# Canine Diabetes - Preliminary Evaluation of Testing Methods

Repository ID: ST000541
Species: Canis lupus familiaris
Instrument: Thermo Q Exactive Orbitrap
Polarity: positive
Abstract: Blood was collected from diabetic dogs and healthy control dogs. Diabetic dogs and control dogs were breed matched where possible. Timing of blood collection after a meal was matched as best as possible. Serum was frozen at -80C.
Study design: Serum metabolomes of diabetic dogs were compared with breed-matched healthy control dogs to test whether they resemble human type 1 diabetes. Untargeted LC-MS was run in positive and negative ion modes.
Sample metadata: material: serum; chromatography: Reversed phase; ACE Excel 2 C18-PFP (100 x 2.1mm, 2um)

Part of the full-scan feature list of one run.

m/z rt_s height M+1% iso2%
74.060 971 3.0e5 - -
111.091 971 2.5e5 - -
103.086 971 2.4e5 - -
126.102 971 2.4e5 - -
140.082 971 2.1e5 - -
110.023 972 2.2e5 - -
92.503 972 3.3e5 - -
281.247 973 3.9e5 18 -
809.585 973 3.5e5 - -
780.552 973 4.8e5 - -
91.008 973 3.2e5 - -
81.520 973 2.4e5 - -
835.599 973 1.7e5 - -
808.580 973 6.6e5 - -
110.989 974 3.3e5 - -
92.503 974 3.2e5 - -
91.008 974 3.8e5 - -
70.991 974 1.8e5 - -
89.507 975 4.3e5 - -
113.070 975 4.1e5 - -
140.082 975 2.0e5 - -
126.102 975 1.8e5 - -
85.076 975 1.2e6 - -
111.051 975 3.1e5 - -
103.086 975 2.4e5 - -
70.991 976 1.9e5 - -
89.008 976 4.1e5 - -
81.520 976 2.0e5 - -
282.278 977 9.0e5 19 -
122.071 977 2.3e5 - -
87.092 978 1.8e5 - -
89.507 978 4.1e5 - -
110.023 978 2.5e5 - -
165.091 978 2.1e5 - -
128.118 979 3.1e5 - -
113.070 979 5.2e5 - -
70.991 980 2.0e5 - -
85.076 980 1.3e6 - -
85.076 981 1.2e6 - -
85.076 981 1.2e6 - -
91.008 981 3.7e5 - -
81.520 981 2.2e5 - -
70.991 982 1.9e5 - -
85.076 983 1.3e6 - -
103.086 983 2.3e5 - -
89.507 983 4.3e5 - -
421.763 983 1.9e5 - -
70.991 984 2.0e5 - -
113.518 985 3.9e5 - -
128.118 985 3.9e5 - -
103.086 985 2.5e5 - -
81.520 985 2.3e5 - -
89.507 985 4.1e5 - -
103.050 986 2.7e5 - -
92.503 986 3.4e5 - -
85.076 986 1.4e6 5 -
113.070 986 4.1e5 - -
92.503 986 3.1e5 - -
87.092 986 1.8e5 - -
89.008 987 3.7e5 - -
110.989 988 3.1e5 - -
85.076 990 6.2e5 - -
91.008 990 3.5e5 - -
678.469 990 1.8e5 - -
113.070 990 3.1e5 - -
81.520 990 3.9e5 - -
89.008 991 3.4e5 - -
113.070 991 3.5e5 - -
89.008 991 3.5e5 - -
128.118 991 2.3e5 - -
103.086 991 2.0e5 - -
126.103 991 1.7e5 - -
85.076 992 1.0e6 - -
92.503 992 2.8e5 - -
100.014 993 1.6e5 - -
91.008 993 3.6e5 - -
81.520 994 2.2e5 - -
89.008 994 3.2e5 - -
89.507 994 4.5e5 - -
70.991 994 1.9e5 - -
81.520 995 2.3e5 - -
92.503 996 3.6e5 - -
141.983 996 2.8e5 - -
74.060 996 2.8e5 - -
89.507 996 4.3e5 - -
70.991 996 2.1e5 - -
91.008 996 3.9e5 - -
285.645 996 2.2e5 36 -
391.283 996 1.3e6 28 4
434.264 996 2.3e5 - -
369.350 996 4.5e5 - -
89.008 997 3.7e5 - -
114.016 997 1.0e6 - -
89.507 997 4.4e5 - -
149.023 997 2.0e5 - -
413.265 997 1.7e5 - -
111.051 999 3.3e5 - -
70.991 999 1.9e5 - -
89.507 999 5.3e5 - -
91.008 1000 3.8e5 - -
